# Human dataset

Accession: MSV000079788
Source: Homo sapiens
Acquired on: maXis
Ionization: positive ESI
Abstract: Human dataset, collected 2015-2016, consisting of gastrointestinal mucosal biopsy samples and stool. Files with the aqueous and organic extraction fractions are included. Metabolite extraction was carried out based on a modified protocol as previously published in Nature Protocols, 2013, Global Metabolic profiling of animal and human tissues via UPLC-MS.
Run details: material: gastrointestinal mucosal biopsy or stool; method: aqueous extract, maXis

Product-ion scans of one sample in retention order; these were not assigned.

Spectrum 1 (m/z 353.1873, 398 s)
<mz>262.069 263.072 91.046 261.063 183.020 184.030 108.003 294.054 202.037 185.035 291.121 306.140 194.039 227.858</mz>
<intensity>1.000 0.268 0.179 0.179 0.153 0.150 0.098 0.098 0.091 0.086 0.068 0.068 0.066 0.066</intensity>

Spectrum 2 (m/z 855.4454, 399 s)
<mz>301.051 133.075 124.070 177.097 102.058 168.092 146.081 221.119 302.054 199.107 131.057 144.062 232.109 319.061</mz>
<intensity>1.000 0.759 0.410 0.333 0.222 0.214 0.202 0.177 0.170 0.106 0.101 0.085 0.085 0.080</intensity>

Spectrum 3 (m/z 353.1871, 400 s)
<mz>262.067 261.060 183.017 294.054 186.041 185.035 263.078 230.125 184.028 257.042 251.010 296.914 249.127 290.906</mz>
<intensity>1.000 0.305 0.300 0.300 0.260 0.255 0.226 0.200 0.197 0.189 0.176 0.171 0.168 0.163</intensity>

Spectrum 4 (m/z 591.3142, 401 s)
<mz>133.076 102.059 177.099 124.071 146.082 144.064 155.086 166.079 221.121 117.084 134.077 113.051 131.059 168.094</mz>
<intensity>1.000 0.666 0.659 0.516 0.311 0.166 0.165 0.143 0.132 0.130 0.095 0.087 0.084 0.079</intensity>

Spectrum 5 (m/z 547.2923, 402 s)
<mz>133.076 102.059 177.100 124.071 146.082 144.066 174.059 221.121 131.051 196.071 188.090 166.077 159.090 138.021</mz>
<intensity>1.000 0.634 0.521 0.366 0.317 0.217 0.174 0.140 0.128 0.121 0.117 0.112 0.109 0.109</intensity>

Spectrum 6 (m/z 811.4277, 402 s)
<mz>133.075 177.099 124.071 188.090 166.079 102.061 221.122 232.112 120.071 136.066 144.065 210.100 168.094 146.083</mz>
<intensity>1.000 0.777 0.503 0.411 0.385 0.353 0.330 0.274 0.260 0.249 0.240 0.237 0.224 0.183</intensity>

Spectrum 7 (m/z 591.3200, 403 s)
<mz>177.101 133.077 146.085 124.072 102.060 144.068 166.080 221.124 481.228 138.023 200.096 210.101 277.078 188.092</mz>
<intensity>1.000 0.894 0.517 0.436 0.433 0.263 0.215 0.204 0.198 0.190 0.175 0.155 0.140 0.135</intensity>

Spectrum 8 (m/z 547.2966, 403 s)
<mz>133.076 177.100 102.060 124.071 146.082 155.086 113.054 134.078 175.085 218.084 174.059 200.091 166.081 188.092</mz>
<intensity>1.000 0.900 0.745 0.692 0.370 0.343 0.337 0.337 0.320 0.280 0.266 0.251 0.247 0.227</intensity>

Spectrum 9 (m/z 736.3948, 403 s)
<mz>133.076 177.100 166.079 144.066 188.090 200.093 102.060 124.073 146.083 168.096 210.104 221.124 235.779 254.124</mz>
<intensity>1.000 0.782 0.542 0.419 0.393 0.362 0.344 0.289 0.264 0.191 0.173 0.172 0.167 0.166</intensity>

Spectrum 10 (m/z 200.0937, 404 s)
<mz>109.044 106.058 200.094 108.037 107.065 185.072 110.046 167.062 168.046 198.081 128.052 182.084 168.071 180.070</mz>
<intensity>1.000 0.281 0.225 0.173 0.120 0.087 0.066 0.042 0.027 0.026 0.025 0.024 0.023 0.023</intensity>

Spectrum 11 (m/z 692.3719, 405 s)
<mz>133.077 177.100 146.083 124.072 102.060 166.077 155.088 221.124 188.091 144.067 200.095 210.102 159.086 233.052</mz>
<intensity>1.000 0.625 0.424 0.413 0.373 0.348 0.269 0.209 0.164 0.163 0.134 0.134 0.128 0.099</intensity>

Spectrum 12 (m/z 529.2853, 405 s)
<mz>133.077 102.060 124.072 146.083 177.101 233.055 113.051 144.067 152.050 161.055 189.039 190.105 166.080 131.063</mz>
<intensity>1.000 0.595 0.376 0.322 0.321 0.251 0.193 0.191 0.187 0.177 0.177 0.167 0.165 0.159</intensity>

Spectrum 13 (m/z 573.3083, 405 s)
<mz>133.076 102.061 177.099 124.071 146.084 144.067 113.053 175.085 221.122 161.054 155.088 131.058 188.089 233.055</mz>
<intensity>1.000 0.494 0.480 0.396 0.283 0.222 0.131 0.130 0.127 0.126 0.125 0.114 0.107 0.106</intensity>

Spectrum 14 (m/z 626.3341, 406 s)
<mz>622.993 133.077 177.100 102.061 146.084 124.072 166.080 623.995 144.067 155.088 188.090 540.975 221.122 541.977</mz>
<intensity>1.000 0.725 0.558 0.282 0.280 0.272 0.250 0.193 0.165 0.150 0.147 0.133 0.128 0.102</intensity>

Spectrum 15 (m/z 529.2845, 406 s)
<mz>133.078 177.101 102.061 124.073 233.056 152.048 217.877 199.078 115.068 525.261 163.020 161.038 375.175 221.120</mz>
<intensity>1.000 0.612 0.538 0.212 0.212 0.195 0.186 0.184 0.182 0.178 0.176 0.174 0.171 0.163</intensity>

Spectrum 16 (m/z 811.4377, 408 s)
<mz>133.077 177.101 221.123 102.060 124.073 159.082 144.065 120.072 613.301 155.090 178.103 136.065 201.112 115.078</mz>
<intensity>1.000 0.774 0.586 0.524 0.519 0.452 0.386 0.374 0.342 0.332 0.321 0.302 0.302 0.271</intensity>

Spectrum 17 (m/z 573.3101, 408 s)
<mz>133.077 102.060 124.072 177.101 146.084 144.067 168.096 155.089 166.077 525.252 188.088 113.051 152.047 221.126</mz>
<intensity>1.000 0.802 0.698 0.681 0.347 0.310 0.242 0.236 0.234 0.210 0.189 0.173 0.172 0.154</intensity>

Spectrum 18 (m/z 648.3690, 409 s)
<mz>133.081 177.106 102.064 124.076 146.089 188.097 144.072 221.131 168.101 155.093 166.084 134.086 481.250 210.110</mz>
<intensity>1.000 0.636 0.423 0.402 0.255 0.245 0.196 0.188 0.151 0.113 0.102 0.097 0.093 0.087</intensity>

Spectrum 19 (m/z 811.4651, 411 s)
<mz>133.082 177.107 124.076 120.076 102.064 188.099 146.087 355.255 216.089 129.097 157.093 136.070 166.086 159.073</mz>
<intensity>1.000 0.574 0.513 0.428 0.418 0.354 0.347 0.345 0.340 0.330 0.322 0.287 0.267 0.250</intensity>

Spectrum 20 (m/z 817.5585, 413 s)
<mz>355.253 373.263 356.257 374.267 133.082 102.064 357.257 136.071 337.242 120.076 245.146 177.107 391.271 146.089</mz>
<intensity>1.000 0.599 0.262 0.131 0.081 0.070 0.060 0.058 0.055 0.046 0.042 0.042 0.041 0.038</intensity>

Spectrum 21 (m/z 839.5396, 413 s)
<mz>431.263 432.267 133.081 129.097 120.077 356.130 102.063 177.106 146.090 216.092 221.135 317.140 110.068 188.098</mz>
<intensity>1.000 0.232 0.224 0.182 0.175 0.142 0.131 0.093 0.091 0.091 0.091 0.082 0.078 0.077</intensity>

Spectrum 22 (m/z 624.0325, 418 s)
<mz>622.029 540.005 477.987 558.017 393.969 475.990 624.030 455.987</mz>
<intensity>1.000 0.128 0.046 0.041 0.032 0.030 0.030 0.022</intensity>

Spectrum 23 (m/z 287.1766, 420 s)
<mz>214.254 127.973 263.852 120.104 153.132 118.090 165.046 178.989 118.919 117.086 183.070 244.076 159.120 93.971</mz>
<intensity>1.000 0.929 0.882 0.800 0.800 0.776 0.765 0.753 0.741 0.729 0.729 0.694 0.682 0.670</intensity>

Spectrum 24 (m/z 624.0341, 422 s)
<mz>622.029 540.006 477.988 558.016 475.992 393.969 455.987 413.975 624.032</mz>
<intensity>1.000 0.150 0.051 0.045 0.029 0.025 0.025 0.024 0.023</intensity>

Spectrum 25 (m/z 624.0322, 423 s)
<mz>622.029 540.005 393.970 558.016 477.988 475.992 455.986 624.032 413.977 415.971 541.007</mz>
<intensity>1.000 0.152 0.055 0.054 0.048 0.035 0.030 0.028 0.023 0.022 0.022</intensity>

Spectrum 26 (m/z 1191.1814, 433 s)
<mz>244.093 246.106 120.079 470.219 229.080 136.072 357.140 357.178 133.060 229.119 129.101 235.099 287.094 312.153</mz>
<intensity>1.000 0.428 0.416 0.343 0.331 0.328 0.277 0.247 0.231 0.205 0.197 0.188 0.188 0.178</intensity>

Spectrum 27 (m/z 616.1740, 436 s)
<mz>616.173 557.162 558.165 133.086 146.094 177.111 498.151 569.304 144.079 188.104 614.185 102.065 559.167 124.080</mz>
<intensity>1.000 0.389 0.148 0.090 0.070 0.061 0.046 0.043 0.042 0.041 0.036 0.035 0.034 0.034</intensity>

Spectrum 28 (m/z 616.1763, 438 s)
<mz>616.176 557.162 558.165 614.179 555.168 498.148 559.166 102.067 124.082 556.167 133.085 147.041 144.075 499.149</mz>
<intensity>1.000 0.485 0.203 0.081 0.053 0.041 0.038 0.026 0.026 0.021 0.019 0.012 0.012 0.012</intensity>

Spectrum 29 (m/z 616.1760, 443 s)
<mz>616.176 557.163 558.166 614.179 498.150 555.169 559.165 556.166 543.146 544.142</mz>
<intensity>1.000 0.404 0.126 0.081 0.034 0.031 0.029 0.014 0.013 0.010</intensity>

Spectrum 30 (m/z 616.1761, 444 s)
<mz>616.176 557.163 558.165 614.179 498.149 559.169 555.169 133.085 499.150 543.148 146.094 556.166 203.106</mz>
<intensity>1.000 0.434 0.171 0.074 0.036 0.034 0.025 0.014 0.013 0.013 0.013 0.011 0.011</intensity>

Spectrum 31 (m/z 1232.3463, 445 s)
<mz>615.166 616.175 597.152 201.116 1232.356 126.057 614.167 419.241 544.496 571.175 617.168 177.124 499.168 612.995</mz>
<intensity>1.000 0.517 0.213 0.209 0.197 0.168 0.163 0.150 0.148 0.145 0.141 0.138 0.136 0.136</intensity>

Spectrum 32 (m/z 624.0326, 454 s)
<mz>622.029 540.005 477.989 558.014 475.994 393.969 455.986 415.971</mz>
<intensity>1.000 0.120 0.045 0.038 0.025 0.024 0.024 0.020</intensity>

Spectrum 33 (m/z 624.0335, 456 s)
<mz>622.028 540.004 477.989 558.016 393.970 455.987 475.993 541.006 415.971 413.976 624.031</mz>
<intensity>1.000 0.141 0.057 0.050 0.034 0.030 0.028 0.022 0.022 0.021 0.020</intensity>

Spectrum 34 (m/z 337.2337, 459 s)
<mz>337.234 127.039 313.209 331.216 256.124 74.970 151.046 295.191 149.059 205.919 234.924 50.895 170.983 179.111</mz>
<intensity>1.000 0.184 0.118 0.111 0.089 0.084 0.082 0.076 0.075 0.075 0.075 0.072 0.069 0.069</intensity>

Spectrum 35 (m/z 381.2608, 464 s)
<mz>381.261 171.063 173.079 172.064 151.017 363.251 133.969 115.959 156.983 299.008 325.822 323.226 191.942 313.213</mz>
<intensity>1.000 0.463 0.138 0.027 0.027 0.026 0.023 0.019 0.018 0.018 0.017 0.017 0.016 0.016</intensity>

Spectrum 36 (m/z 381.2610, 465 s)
<mz>381.260 171.061 201.084 169.963 174.951 247.973 98.976 132.176 299.097 299.165 215.836 335.968 243.089 245.067</mz>
<intensity>1.000 0.463 0.103 0.096 0.093 0.091 0.090 0.086 0.085 0.084 0.082 0.082 0.080 0.078</intensity>

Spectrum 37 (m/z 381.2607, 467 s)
<mz>381.260 171.062 173.077 321.237 319.227 174.078 129.054 172.067 123.959 315.920 119.084 204.063 207.932 162.878</mz>
<intensity>1.000 0.367 0.090 0.033 0.028 0.026 0.023 0.016 0.016 0.015 0.014 0.014 0.013 0.013</intensity>

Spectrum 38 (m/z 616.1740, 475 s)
<mz>616.172 557.158 133.085 177.116 102.066 144.076 558.167 343.126 540.011 359.244 186.122 212.129 484.305 137.062</mz>
<intensity>1.000 0.283 0.244 0.171 0.151 0.121 0.119 0.105 0.101 0.078 0.077 0.076 0.075 0.074</intensity>

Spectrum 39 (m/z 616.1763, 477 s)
<mz>616.174 177.109 557.164 133.086 124.080 411.202 166.091 558.166 102.065 544.146 614.175 559.170 207.090 104.111</mz>
<intensity>1.000 0.430 0.389 0.255 0.177 0.167 0.162 0.158 0.130 0.124 0.121 0.120 0.108 0.104</intensity>

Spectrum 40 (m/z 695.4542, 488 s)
<mz>695.453 133.084 622.027 166.090 102.068 177.109 124.081 486.275 326.903 462.188 693.448 116.058 141.092 289.008</mz>
<intensity>1.000 0.076 0.047 0.038 0.036 0.035 0.029 0.028 0.027 0.027 0.026 0.026 0.025 0.025</intensity>

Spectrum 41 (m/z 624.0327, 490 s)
<mz>622.029 540.005 477.989 558.015 475.992 393.970 455.985 624.032 415.971 413.977</mz>
<intensity>1.000 0.126 0.056 0.044 0.037 0.035 0.034 0.027 0.025 0.021</intensity>

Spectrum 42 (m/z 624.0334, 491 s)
<mz>622.029 540.006 477.988 558.016 475.992 455.986 393.969 624.032 413.977 541.007 415.972</mz>
<intensity>1.000 0.124 0.063 0.044 0.034 0.033 0.031 0.028 0.027 0.023 0.022</intensity>

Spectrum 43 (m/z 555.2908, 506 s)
<mz>155.010 313.275 239.235 98.983 133.085 152.060 109.026 177.115 473.195 131.067 219.109 286.075 401.166 156.013</mz>
<intensity>1.000 0.336 0.154 0.143 0.142 0.142 0.133 0.133 0.102 0.101 0.098 0.096 0.091 0.090</intensity>

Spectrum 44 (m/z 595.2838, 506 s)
<mz>283.018 313.274 595.281 415.219 133.084 265.007 314.277 195.003 203.053 416.224 177.113 433.235 102.065 210.116</mz>
<intensity>1.000 0.801 0.737 0.714 0.403 0.337 0.237 0.232 0.228 0.204 0.202 0.194 0.189 0.182</intensity>

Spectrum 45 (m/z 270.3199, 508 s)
<mz>270.319 158.193 159.197 156.176 186.224 130.160 157.183 123.864 184.208 104.110 107.090 160.197 81.104 195.092</mz>
<intensity>1.000 0.263 0.046 0.038 0.028 0.023 0.008 0.008 0.008 0.007 0.007 0.007 0.007 0.007</intensity>

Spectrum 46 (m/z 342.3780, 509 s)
<mz>342.378 340.362 186.224 200.203 184.208 155.144 187.226 185.214 202.218 97.101 201.210 184.078</mz>
<intensity>1.000 0.627 0.335 0.099 0.052 0.035 0.028 0.026 0.020 0.017 0.017 0.014</intensity>

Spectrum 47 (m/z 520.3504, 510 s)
<mz>184.077 104.108 520.348 125.001 185.079 502.336 337.279 258.114</mz>
<intensity>1.000 0.219 0.162 0.076 0.059 0.045 0.026 0.024</intensity>

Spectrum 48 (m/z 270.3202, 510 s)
<mz>270.320 158.192 186.224 130.161 156.177 159.195 187.227 172.956 184.208 128.147 131.163 157.182 188.230</mz>
<intensity>1.000 0.298 0.083 0.052 0.033 0.019 0.016 0.011 0.010 0.009 0.008 0.007 0.006</intensity>

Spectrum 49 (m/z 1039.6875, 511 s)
<mz>520.346 184.076 104.108 521.350 1039.690 542.332 502.335 522.351 483.253 185.080 534.363 543.329 187.105 244.101</mz>
<intensity>1.000 0.363 0.292 0.273 0.147 0.090 0.076 0.073 0.042 0.038 0.034 0.031 0.023 0.023</intensity>

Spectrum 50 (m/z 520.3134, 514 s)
<mz>184.065 146.974 313.258 459.226 104.102 314.262 520.309 518.298 460.227 124.994 185.068 257.235 258.101 147.978</mz>
<intensity>1.000 0.921 0.708 0.536 0.266 0.247 0.225 0.185 0.178 0.132 0.114 0.060 0.056 0.048</intensity>

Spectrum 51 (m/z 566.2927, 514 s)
<mz>184.064 104.101 124.993 185.067 550.305 507.226 508.225 258.096 166.056</mz>
<intensity>1.000 0.266 0.075 0.056 0.055 0.051 0.033 0.025 0.024</intensity>

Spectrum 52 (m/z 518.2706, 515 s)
<mz>184.054 146.967 313.242 459.202 314.246 104.096 518.268 460.205 166.045 240.076 257.221 124.985 337.242 502.282</mz>
<intensity>1.000 0.689 0.606 0.369 0.140 0.134 0.131 0.103 0.086 0.077 0.072 0.070 0.054 0.053</intensity>

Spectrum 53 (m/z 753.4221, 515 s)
<mz>753.422 177.089 184.051 146.969 213.066 337.238 750.221 621.981 133.073 621.345 393.256 750.864 283.146 188.083</mz>
<intensity>1.000 0.032 0.025 0.017 0.017 0.016 0.016 0.015 0.014 0.014 0.013 0.013 0.013 0.013</intensity>

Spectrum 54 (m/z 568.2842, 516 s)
<mz>184.055 104.096 133.072 177.094 568.285 124.986 550.273 343.136 117.079 240.075 415.208 185.059 503.172 166.043</mz>
<intensity>1.000 0.168 0.145 0.125 0.119 0.110 0.099 0.095 0.068 0.068 0.065 0.062 0.062 0.055</intensity>

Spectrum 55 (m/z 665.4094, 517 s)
<mz>665.409 621.993 133.079 177.103 198.966 305.138 102.065 459.223 526.256 495.184 313.216 506.818 486.182 155.097</mz>
<intensity>1.000 0.055 0.031 0.015 0.014 0.014 0.014 0.013 0.013 0.012 0.011 0.011 0.011 0.011</intensity>

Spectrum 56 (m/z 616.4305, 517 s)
<mz>133.078 177.102 185.181 221.126 178.109 614.157 155.091 313.222 229.201 141.154 600.411 274.240 616.437 599.402</mz>
<intensity>1.000 0.536 0.291 0.247 0.150 0.144 0.141 0.133 0.132 0.122 0.119 0.116 0.115 0.104</intensity>

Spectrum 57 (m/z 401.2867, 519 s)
<mz>401.286 296.295 297.295 115.958 140.995 148.814 184.072 287.058 133.972 213.957 196.990 105.029 229.918 200.828</mz>
<intensity>1.000 0.124 0.050 0.034 0.012 0.012 0.011 0.010 0.010 0.010 0.010 0.009 0.009 0.009</intensity>

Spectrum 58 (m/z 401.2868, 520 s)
<mz>401.286 296.293 247.933 298.296 186.843 298.193 184.077 307.986 115.961 237.978 270.920 297.292 154.940 294.289</mz>
<intensity>1.000 0.156 0.068 0.063 0.060 0.050 0.049 0.049 0.047 0.045 0.045 0.044 0.042 0.042</intensity>

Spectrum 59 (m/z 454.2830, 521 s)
<mz>313.267 314.269 282.272 283.272 155.008 315.273 239.229 95.081 173.016 98.981 124.012 313.217 123.113 97.996</mz>
<intensity>1.000 0.357 0.147 0.087 0.082 0.077 0.061 0.051 0.048 0.044 0.036 0.031 0.029 0.028</intensity>

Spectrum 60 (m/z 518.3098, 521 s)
<mz>459.238 104.104 146.978 313.266 460.241 518.309 184.068 461.243 478.318 314.269 415.212 176.987 479.319</mz>
<intensity>1.000 0.244 0.226 0.222 0.210 0.165 0.066 0.040 0.038 0.035 0.025 0.024 0.024</intensity>

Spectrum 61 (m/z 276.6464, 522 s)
<mz>184.067 104.106 154.938 210.963 255.999 136.930 102.923 206.920 139.026 252.947 216.973 242.059 149.019 167.041</mz>
<intensity>1.000 0.448 0.411 0.389 0.383 0.270 0.259 0.252 0.244 0.226 0.224 0.209 0.193 0.183</intensity>

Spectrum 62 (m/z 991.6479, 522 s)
<mz>496.331 497.333 184.070 991.652 104.104 478.319 498.334</mz>
<intensity>1.000 0.375 0.297 0.230 0.150 0.065 0.054</intensity>

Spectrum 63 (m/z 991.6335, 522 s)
<mz>496.321 497.323 184.066 991.631 104.103 478.309 498.324 479.312</mz>
<intensity>1.000 0.429 0.319 0.228 0.172 0.078 0.052 0.020</intensity>

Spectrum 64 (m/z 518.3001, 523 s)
<mz>459.229 104.102 313.260 460.232 146.975 518.299 314.262 184.065 461.234 478.310 415.206 105.105</mz>
<intensity>1.000 0.292 0.200 0.200 0.175 0.107 0.050 0.040 0.033 0.031 0.025 0.022</intensity>

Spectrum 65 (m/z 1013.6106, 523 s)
<mz>518.300 104.102 459.228 519.302 1013.609 460.232 496.317 520.305 510.332 184.064 515.290 763.446 762.953 599.410</mz>
<intensity>1.000 0.390 0.361 0.288 0.161 0.099 0.077 0.048 0.042 0.027 0.027 0.026 0.024 0.021</intensity>

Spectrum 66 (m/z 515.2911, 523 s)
<mz>459.229 104.102 313.260 146.975 460.231 478.308 184.065 415.203 162.940 314.264 449.178 479.312 180.948 485.755</mz>
<intensity>1.000 0.478 0.269 0.191 0.096 0.096 0.042 0.037 0.036 0.031 0.026 0.026 0.026 0.025</intensity>

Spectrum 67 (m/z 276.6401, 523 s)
<mz>184.064 112.986 162.939 104.102 154.935 222.000 149.017 99.987 196.922 255.991 231.936 136.925 201.037 254.009</mz>
<intensity>1.000 0.472 0.390 0.387 0.252 0.238 0.234 0.214 0.198 0.185 0.180 0.174 0.167 0.167</intensity>

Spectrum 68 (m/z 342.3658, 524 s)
<mz>342.365 186.217 340.349 187.221 97.097 98.102 202.210 104.103 225.114 188.227 172.952 186.145 162.821</mz>
<intensity>1.000 0.820 0.073 0.057 0.026 0.024 0.024 0.023 0.020 0.017 0.017 0.017 0.016</intensity>

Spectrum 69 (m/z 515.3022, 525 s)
<mz>459.238 104.105 313.266 146.979 460.242 478.315 184.069 314.272 449.189 105.109 334.952 162.944 240.093 316.941</mz>
<intensity>1.000 0.509 0.354 0.226 0.133 0.092 0.081 0.074 0.071 0.062 0.056 0.050 0.049 0.048</intensity>

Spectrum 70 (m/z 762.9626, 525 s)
<mz>104.104 459.236 518.310 184.072 460.240 146.981 485.759 133.084 136.075 393.287 515.299 313.262 478.307 515.828</mz>
<intensity>1.000 0.888 0.533 0.471 0.310 0.248 0.239 0.237 0.232 0.232 0.228 0.207 0.207 0.194</intensity>

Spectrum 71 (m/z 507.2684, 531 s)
<mz>184.073 507.267 195.003 313.277 176.991 445.270 446.273 489.258 125.001 415.219 192.952 474.725 128.042 314.272</mz>
<intensity>1.000 0.447 0.326 0.297 0.219 0.190 0.161 0.142 0.139 0.129 0.120 0.103 0.102 0.098</intensity>

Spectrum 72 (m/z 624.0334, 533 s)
<mz>622.028 540.005 477.987 558.016 393.970 475.993 624.034 455.986 415.972 541.006 331.952 413.976</mz>
<intensity>1.000 0.127 0.049 0.045 0.031 0.031 0.029 0.028 0.027 0.023 0.021 0.021</intensity>

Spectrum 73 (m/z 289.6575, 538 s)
<mz>256.000 237.990 196.928 252.954 240.098 178.917 184.070 124.998 214.938 170.914 104.104 206.921 257.002 270.966</mz>
<intensity>1.000 0.917 0.789 0.764 0.610 0.527 0.495 0.480 0.479 0.414 0.407 0.331 0.257 0.252</intensity>

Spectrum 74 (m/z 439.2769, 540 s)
<mz>439.273 266.283 284.291 133.084 375.192 419.188 219.122 267.280 159.111 386.317 184.074 311.288 94.991 421.247</mz>
<intensity>1.000 0.789 0.250 0.227 0.141 0.138 0.132 0.132 0.123 0.122 0.116 0.116 0.114 0.103</intensity>

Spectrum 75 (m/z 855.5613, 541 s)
<mz>855.561 120.085 221.139 473.262 561.289 408.200 485.273 124.083 141.099 147.047 533.346 501.350 375.879 131.056</mz>
<intensity>1.000 0.060 0.050 0.049 0.041 0.039 0.039 0.037 0.037 0.037 0.037 0.036 0.036 0.033</intensity>

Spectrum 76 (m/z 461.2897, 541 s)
<mz>459.327 461.289 417.133 458.166 434.152 437.192 435.148 381.117 177.112 398.128 419.181 440.155 436.166 217.060</mz>
<intensity>1.000 0.663 0.207 0.182 0.175 0.153 0.149 0.148 0.140 0.133 0.131 0.128 0.124 0.122</intensity>

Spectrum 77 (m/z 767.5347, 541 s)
<mz>767.534 133.090 104.111 305.173 177.115 339.164 487.228 137.064 217.165 232.134 759.104 623.095 226.089 680.897</mz>
<intensity>1.000 0.013 0.012 0.009 0.009 0.008 0.008 0.008 0.008 0.007 0.007 0.007 0.007 0.007</intensity>

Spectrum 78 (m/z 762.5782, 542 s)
<mz>133.089 177.117 762.578 243.239 221.145 745.553 265.169 155.183 117.094 199.210 159.104 161.124 144.077 175.100</mz>
<intensity>1.000 0.863 0.601 0.277 0.233 0.222 0.217 0.215 0.201 0.179 0.149 0.148 0.143 0.140</intensity>

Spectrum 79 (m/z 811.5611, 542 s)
<mz>811.562 487.225 133.090 473.207 371.177 337.213 493.247 178.111 177.118 373.190 206.979 431.184 488.234 455.198</mz>
<intensity>1.000 0.201 0.100 0.096 0.063 0.059 0.057 0.045 0.045 0.042 0.040 0.037 0.036 0.034</intensity>

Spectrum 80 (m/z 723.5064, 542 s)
<mz>723.507 133.088 124.082 188.109 134.094 184.078 721.347 530.801</mz>
<intensity>1.000 0.017 0.007 0.007 0.006 0.005 0.005 0.005</intensity>

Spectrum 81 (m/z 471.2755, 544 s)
<mz>471.276 134.989 337.294 209.031 377.288 338.297 177.005 439.247 147.125 133.104 339.302 168.968 149.143 107.094</mz>
<intensity>1.000 0.233 0.196 0.150 0.147 0.090 0.062 0.055 0.046 0.046 0.044 0.042 0.039 0.038</intensity>

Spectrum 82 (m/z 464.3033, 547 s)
<mz>292.293 310.303 293.296 464.303 390.268 446.291 155.006 311.306 98.981 142.023 294.305</mz>
<intensity>1.000 0.339 0.201 0.121 0.112 0.081 0.078 0.074 0.031 0.030 0.023</intensity>

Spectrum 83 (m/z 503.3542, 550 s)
<mz>503.354 184.073 181.025 104.107 240.096 124.999 222.943 335.161 258.969 336.171 166.060 240.959 228.946 184.930</mz>
<intensity>1.000 0.088 0.040 0.034 0.033 0.031 0.024 0.020 0.020 0.016 0.014 0.013 0.012 0.012</intensity>

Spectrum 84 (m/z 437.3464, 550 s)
<mz>325.274 169.026 113.000 326.277 133.085 177.106 135.114 251.235 139.010 361.233 189.004 286.802 429.214 107.084</mz>
<intensity>1.000 0.812 0.675 0.417 0.239 0.167 0.148 0.136 0.119 0.105 0.101 0.101 0.101 0.099</intensity>

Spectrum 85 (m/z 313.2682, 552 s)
<mz>313.266 95.085 109.098 257.239 150.138 149.018 135.041 107.082 258.207 171.112 149.124 163.144 97.065 187.052</mz>
<intensity>1.000 0.319 0.300 0.237 0.192 0.183 0.173 0.171 0.169 0.166 0.152 0.150 0.148 0.148</intensity>

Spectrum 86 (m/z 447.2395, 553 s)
<mz>313.268 134.977 447.238 337.267 314.270 169.023 257.239 112.997 123.113 338.267 315.273 335.248 109.098 117.090</mz>
<intensity>1.000 0.381 0.303 0.263 0.241 0.234 0.162 0.094 0.093 0.081 0.074 0.070 0.055 0.050</intensity>

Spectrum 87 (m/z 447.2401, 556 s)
<mz>447.240 313.267 134.978 209.015 353.258 314.269 429.227 169.022 415.211 176.988 168.953 112.996 354.261 280.942</mz>
<intensity>1.000 0.502 0.187 0.177 0.123 0.117 0.061 0.050 0.043 0.042 0.039 0.033 0.028 0.027</intensity>

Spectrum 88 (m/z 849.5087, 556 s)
<mz>169.023 313.268 407.247 314.270 112.997 187.033 408.251 170.026 239.232 315.273</mz>
<intensity>1.000 0.968 0.415 0.206 0.110 0.105 0.098 0.060 0.030 0.027</intensity>

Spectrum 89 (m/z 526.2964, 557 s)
<mz>341.294 155.005 342.297 173.015 354.288 184.067 267.257 421.256 98.980 343.298 260.044 355.291 109.098 313.261</mz>
<intensity>1.000 0.231 0.226 0.141 0.128 0.065 0.061 0.046 0.046 0.040 0.036 0.036 0.025 0.021</intensity>

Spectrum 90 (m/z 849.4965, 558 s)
<mz>313.263 169.020 407.242 314.266 112.995 187.030 408.245 170.023 239.227</mz>
<intensity>1.000 0.796 0.305 0.181 0.082 0.067 0.057 0.038 0.029</intensity>

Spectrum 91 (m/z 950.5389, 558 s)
<mz>341.293 184.067 421.255 524.353 526.297 342.298 508.284 525.360 155.005 354.288 527.300 422.260 260.041 509.290</mz>
<intensity>1.000 0.558 0.396 0.304 0.267 0.259 0.155 0.133 0.130 0.118 0.110 0.097 0.086 0.075</intensity>
